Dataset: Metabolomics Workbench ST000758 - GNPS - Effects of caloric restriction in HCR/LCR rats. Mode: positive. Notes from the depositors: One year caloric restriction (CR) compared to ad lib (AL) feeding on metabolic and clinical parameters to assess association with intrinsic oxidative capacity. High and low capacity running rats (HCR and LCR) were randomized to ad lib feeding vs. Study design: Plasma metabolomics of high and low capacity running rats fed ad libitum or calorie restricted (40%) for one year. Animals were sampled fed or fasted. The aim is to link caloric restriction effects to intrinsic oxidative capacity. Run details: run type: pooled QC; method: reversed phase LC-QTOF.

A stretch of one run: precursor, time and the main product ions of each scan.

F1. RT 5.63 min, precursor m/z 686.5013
strong (>30%): 369.350 686.501
medium (5-30%): 165.172 247.093 651.461 669.442
weak (<5%): 283.127 431.103 633.435 669.470

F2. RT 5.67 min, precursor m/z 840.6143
strong (>30%): 822.597
medium (5-30%): 184.073 782.564 808.592
weak (<5%): 580.539 753.588

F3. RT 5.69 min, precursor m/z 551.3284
strong (>30%): 383.139 439.202 495.263 551.324
medium (5-30%): 327.077

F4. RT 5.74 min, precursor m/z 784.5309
strong (>30%): 184.074 219.174 369.354
medium (5-30%): 367.335 381.189 383.328 605.473 749.530 766.529 767.542

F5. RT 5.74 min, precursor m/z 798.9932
strong (>30%): 391.284
medium (5-30%): 149.023 167.034 184.074 279.159 369.350 605.466 763.586 780.531 780.573

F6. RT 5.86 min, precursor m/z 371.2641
strong (>30%): 362.262 371.266
medium (5-30%): 162.946 240.034 264.272 354.372
weak (<5%): 118.922 180.958 184.073 268.262

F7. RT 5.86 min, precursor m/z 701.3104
strong (>30%): 184.074 666.526
medium (5-30%): 119.087 383.326 550.412
weak (<5%): 86.098 337.274 367.344 370.364

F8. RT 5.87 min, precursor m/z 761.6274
strong (>30%): 703.575
medium (5-30%): 184.074

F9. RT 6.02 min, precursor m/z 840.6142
strong (>30%): 782.567 822.602 840.602
medium (5-30%): 184.073
weak (<5%): 805.595 808.584

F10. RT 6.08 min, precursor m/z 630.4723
strong (>30%): 369.351 630.478
medium (5-30%): 557.310 612.499 613.372
weak (<5%): 149.132 370.354 371.358 577.522 613.447

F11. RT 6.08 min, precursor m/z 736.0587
strong (>30%): 184.072 383.332 736.061
medium (5-30%): 185.077 186.077 369.352 552.526 676.536 718.534 719.560

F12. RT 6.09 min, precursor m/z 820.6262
strong (>30%): 293.210 493.388 521.348 631.489 785.581 803.591
medium (5-30%): 184.074 733.553 767.579 812.584

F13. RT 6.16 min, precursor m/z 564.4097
strong (>30%): 519.477 547.467 564.404
medium (5-30%): 165.126 249.182 463.418 519.440 529.446 529.476
weak (<5%): 57.072

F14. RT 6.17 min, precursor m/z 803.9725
strong (>30%): 184.074 782.569 783.571
medium (5-30%): 369.345 370.354 413.265 621.484 745.476 784.572
weak (<5%): 185.075

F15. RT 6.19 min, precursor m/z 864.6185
strong (>30%): 806.568
medium (5-30%): 184.073 864.621
weak (<5%): 846.634

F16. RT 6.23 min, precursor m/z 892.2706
strong (>30%): 184.075 219.176 220.183 799.495 800.482 800.515 832.480 834.585 874.660 875.518

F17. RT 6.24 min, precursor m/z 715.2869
strong (>30%): 369.352 370.350 383.327
medium (5-30%): 147.119 167.074 184.071 184.080 368.344 680.508 698.465

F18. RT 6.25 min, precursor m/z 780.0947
strong (>30%): 184.073 758.567 759.571 760.573
medium (5-30%): 185.076
weak (<5%): 597.485 721.475

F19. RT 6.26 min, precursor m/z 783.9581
strong (>30%): 184.073 185.076
medium (5-30%): 125.000 781.057
weak (<5%): 86.098 496.338 497.342

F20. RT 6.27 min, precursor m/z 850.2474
strong (>30%): 355.068 371.100 850.248
medium (5-30%): 184.073 281.051 341.019 429.089 445.122 815.209 832.596

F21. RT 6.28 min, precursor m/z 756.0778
strong (>30%): 184.074 369.356 370.355 720.568
medium (5-30%): 185.076 367.341 368.342 371.352 721.564 736.582

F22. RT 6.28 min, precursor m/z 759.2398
strong (>30%): 184.073
medium (5-30%): 125.000 185.076 757.132
weak (<5%): 86.098 496.341 756.128

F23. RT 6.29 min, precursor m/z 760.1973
strong (>30%): 184.073 185.076
medium (5-30%): 125.000 186.078
weak (<5%): 86.098 757.133 758.133

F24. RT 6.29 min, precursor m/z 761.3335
strong (>30%): 184.074 185.077
medium (5-30%): 186.078
weak (<5%): 124.999 187.080 759.142

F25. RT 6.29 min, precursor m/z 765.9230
strong (>30%): 579.533 580.537
medium (5-30%): 748.550
weak (<5%): 184.074 581.548

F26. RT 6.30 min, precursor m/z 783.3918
strong (>30%): 184.074 185.077
medium (5-30%): 125.000 781.057
weak (<5%): 86.098 497.343

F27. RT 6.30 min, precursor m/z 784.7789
strong (>30%): 184.074 185.077
medium (5-30%): 186.078 782.060
weak (<5%): 125.000

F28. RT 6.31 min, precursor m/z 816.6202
strong (>30%): 758.568
medium (5-30%): 184.073 816.618

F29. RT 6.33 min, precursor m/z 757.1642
strong (>30%): 184.072 369.352
medium (5-30%): 353.225 367.338 371.350 478.339 502.304 697.458 721.513 722.563

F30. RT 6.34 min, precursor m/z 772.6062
strong (>30%): 369.351
medium (5-30%): 184.073 333.207 351.215 581.539 582.542 583.545 719.557 737.567 755.567

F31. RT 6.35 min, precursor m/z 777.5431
strong (>30%): 777.541
medium (5-30%): 478.329 502.329
weak (<5%): 184.073 575.503 649.425 737.449 758.574 759.569 760.562

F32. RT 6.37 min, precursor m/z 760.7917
strong (>30%): 184.073 185.076
medium (5-30%): 186.078 758.128
weak (<5%): 86.098 125.000

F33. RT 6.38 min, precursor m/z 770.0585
strong (>30%): 580.536
medium (5-30%): 579.532 581.538 752.552 758.568 759.569
weak (<5%): 184.073 369.351 770.055

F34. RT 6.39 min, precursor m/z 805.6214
strong (>30%): 184.073 784.579 785.584 805.614
medium (5-30%): 746.476 747.572 758.565 759.567
weak (<5%): 622.485 786.586

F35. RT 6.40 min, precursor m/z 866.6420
strong (>30%): 808.582 866.639
medium (5-30%): 184.073 848.644

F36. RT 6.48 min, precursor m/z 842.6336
strong (>30%): 784.583
medium (5-30%): 184.073 842.636

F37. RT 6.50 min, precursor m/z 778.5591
strong (>30%): 579.533 778.570
medium (5-30%): 184.073 369.351 743.553
weak (<5%): 357.203 725.541 725.570 731.611 761.583

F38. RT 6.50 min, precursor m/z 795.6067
strong (>30%): 579.534
medium (5-30%): 778.555
weak (<5%): 784.586

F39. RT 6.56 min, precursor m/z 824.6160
strong (>30%): 824.609
medium (5-30%): 184.073 766.571
weak (<5%): 369.354 577.515 765.472 771.577 789.613 806.555 806.595

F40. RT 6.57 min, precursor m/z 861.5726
strong (>30%): 219.175 799.510
medium (5-30%): 184.074 217.159 525.281 564.346 581.343 686.375 742.434 743.456

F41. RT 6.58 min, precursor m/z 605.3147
strong (>30%): 605.314
medium (5-30%): 369.351 370.359 575.303
weak (<5%): 117.011 147.116 403.259 428.246 570.463 588.485

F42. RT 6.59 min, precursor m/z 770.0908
strong (>30%): 184.073 369.351
medium (5-30%): 125.002 185.075 367.332 370.358 580.532 734.565 735.555 736.553

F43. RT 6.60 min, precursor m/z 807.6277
strong (>30%): 184.073 807.627
medium (5-30%): 624.504 748.493
weak (<5%): 185.077 369.349 602.520 754.607 772.613 796.574

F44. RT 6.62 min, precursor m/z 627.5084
strong (>30%): 369.352 370.359 592.506 627.503
medium (5-30%): 59.063 135.118 372.106 372.363 384.377 398.373

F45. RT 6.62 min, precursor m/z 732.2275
strong (>30%): 184.073
medium (5-30%): 185.076
weak (<5%): 125.001 369.348

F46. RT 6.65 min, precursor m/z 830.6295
strong (>30%): 772.581 830.640
medium (5-30%): 184.073
weak (<5%): 219.176 369.352 647.497 757.493 771.493 795.603 813.555

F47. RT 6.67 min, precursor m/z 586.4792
strong (>30%): 369.350
medium (5-30%): 397.384 569.443 586.472
weak (<5%): 161.134 243.210 370.354 371.362 522.519 569.461

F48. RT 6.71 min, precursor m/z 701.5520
strong (>30%): 383.330 701.547
medium (5-30%): 369.355
weak (<5%): 184.072 338.276 355.069 356.071 371.104 372.104 683.541

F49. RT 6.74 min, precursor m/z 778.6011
strong (>30%): 369.352 760.584 761.589 762.590
medium (5-30%): 184.073 357.205 505.352 589.481 725.552 743.554

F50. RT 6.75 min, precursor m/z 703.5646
strong (>30%): 703.571
medium (5-30%): 184.074 369.348 384.338 385.338
weak (<5%): 335.226 367.329 370.351 383.330 685.552

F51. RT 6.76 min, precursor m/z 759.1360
strong (>30%): 184.074
medium (5-30%): 185.076 370.356
weak (<5%): 125.000 369.349 371.362 756.552 757.167

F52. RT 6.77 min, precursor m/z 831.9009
strong (>30%): 184.074 810.602 811.603
medium (5-30%): 185.074 744.580 744.617 773.516 773.591 786.603 812.600

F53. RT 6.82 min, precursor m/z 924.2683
strong (>30%): 924.267
medium (5-30%): 341.019 355.069 371.099 429.088 445.119 889.229
weak (<5%): 267.003 281.051 503.104

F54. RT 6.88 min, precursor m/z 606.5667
strong (>30%): 606.571
medium (5-30%): 133.084 239.149 369.355 571.468
weak (<5%): 264.267 370.359 371.363 421.357 589.460

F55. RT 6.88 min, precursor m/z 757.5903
strong (>30%): 369.351 370.356
medium (5-30%): 184.074 317.211 335.221 336.225 604.481 686.556 704.566 722.576

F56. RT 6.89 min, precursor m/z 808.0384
strong (>30%): 184.074 786.601 787.604 788.606
medium (5-30%): 185.077

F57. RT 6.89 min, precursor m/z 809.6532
strong (>30%): 184.074 809.647
medium (5-30%): 750.507
weak (<5%): 625.513 626.518 786.597 787.603 788.606 789.610 791.640

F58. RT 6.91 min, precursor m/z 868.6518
strong (>30%): 810.598
medium (5-30%): 184.074 868.654

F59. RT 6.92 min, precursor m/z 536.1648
strong (>30%): 281.052 415.037 503.108 519.138 536.166
medium (5-30%): 147.066 221.085 299.062 326.967 341.019

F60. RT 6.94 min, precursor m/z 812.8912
strong (>30%): 184.074 185.077
medium (5-30%): 186.078 809.993
weak (<5%): 125.000
